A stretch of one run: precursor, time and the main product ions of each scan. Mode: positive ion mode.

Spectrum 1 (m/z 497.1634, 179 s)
strong (>30%): 497.166
medium (5-30%): 107.048 357.108 307.173 319.082 205.055 437.137 205.081 296.088 472.688 159.001 183.099 379.052 299.085 181.052 227.069 279.125 338.189 309.172 343.115 429.024 474.111 245.069 120.082 136.924 269.079 373.118 492.230

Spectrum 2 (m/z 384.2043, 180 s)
strong (>30%): 384.202 382.214
medium (5-30%): 258.132 381.695 382.703 89.061 133.089 199.119 87.046 165.022 197.104 276.158 368.064 149.056 177.117 246.099
weak (<5%): 329.090 184.101 303.103 151.034 258.086 351.696 354.141 172.108 261.061 144.073 186.118 124.079

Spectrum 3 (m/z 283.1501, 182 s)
strong (>30%): 283.151
medium (5-30%): 105.031 127.110 247.145 131.066 201.010 281.143 224.142 247.256 241.027 199.101 266.147 133.087 233.072 235.163 257.111 163.065 177.130 162.067
weak (<5%): 216.017 233.016 215.041 219.030 239.043 157.016 242.107 108.089 147.077

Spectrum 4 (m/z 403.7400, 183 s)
strong (>30%): 89.057 163.074 402.201 395.239 284.133 210.128 167.071 133.084 368.950 395.673 331.060 397.711 87.046 370.126 149.060 231.145 235.156 254.122 401.215
medium (5-30%): 294.060 161.012 297.049 395.751 105.071 133.033 298.160 347.227 188.104

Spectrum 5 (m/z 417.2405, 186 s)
strong (>30%): 149.060 211.096
medium (5-30%): 233.077 133.085 89.060 188.106 166.090 105.034 177.111
weak (<5%): 144.076 221.143 86.096 247.093 155.103 89.043 311.113 210.120 254.143 120.080 230.069 301.076 165.078 211.050 312.136 407.125 237.103 124.084 197.011

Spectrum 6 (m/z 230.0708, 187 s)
strong (>30%): 230.070 105.034 215.023
medium (5-30%): 197.012 149.060 150.064 179.001 106.038 181.038 207.054 160.990 225.064
weak (<5%): 163.027 77.040 216.027 212.099 180.005 95.049 100.993 182.040

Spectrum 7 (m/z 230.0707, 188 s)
strong (>30%): 230.071 105.034 215.023
medium (5-30%): 197.012 149.060 179.001 150.064 225.064 106.036 163.027 160.993
weak (<5%): 181.038 207.054 212.101 95.049 216.025 100.992 180.006 145.019 211.096 198.015 77.038

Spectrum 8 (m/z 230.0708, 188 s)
strong (>30%): 230.071 105.034
medium (5-30%): 215.024 197.013 149.060 106.038 179.001 150.063 163.028 207.057 181.038
weak (<5%): 225.062 95.048 77.038 160.994 198.016 119.004 212.094 216.027 151.063 145.014 183.213 162.005 149.156

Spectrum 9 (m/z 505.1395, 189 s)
strong (>30%): 313.059 295.046 285.065 267.054
medium (5-30%): 197.012 502.272 215.026 459.129 179.001 314.066 293.133 502.774 233.077 460.125 149.062 286.072 294.991 105.035 180.007 479.233 389.093 84.052 240.103 476.243 237.146 279.135 294.137 323.086

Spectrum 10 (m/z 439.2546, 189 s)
strong (>30%): 233.078
medium (5-30%): 133.086 89.061 221.137 188.103
weak (<5%): 166.089 232.121 437.151 210.121 336.110 144.078 334.096 175.100 234.083 320.177 283.171 150.988 254.139 283.027 414.712

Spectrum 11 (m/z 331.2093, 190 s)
strong (>30%): 331.211 149.059
medium (5-30%): 329.194 230.067 105.034
weak (<5%): 150.062 121.063 282.943 315.143 303.167 233.079 127.137 242.129 225.061 301.117 211.080 164.980 137.095 267.119 246.069 273.070 120.053 176.092 118.996 151.042 195.995 201.108 288.093

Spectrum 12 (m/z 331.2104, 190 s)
strong (>30%): 331.211 149.060
medium (5-30%): 329.191 105.032
weak (<5%): 301.095 231.965 329.125 185.097 297.215 115.096 154.065 275.091 174.093 186.060 230.067 284.021 165.090 179.002 131.085 163.108 195.104 228.840 253.091 295.192 309.137 237.024 294.833 150.063

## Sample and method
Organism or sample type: Homo sapiens
Acquired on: maXis
Material: feces
Dataset: Danone fermentation study
MassIVE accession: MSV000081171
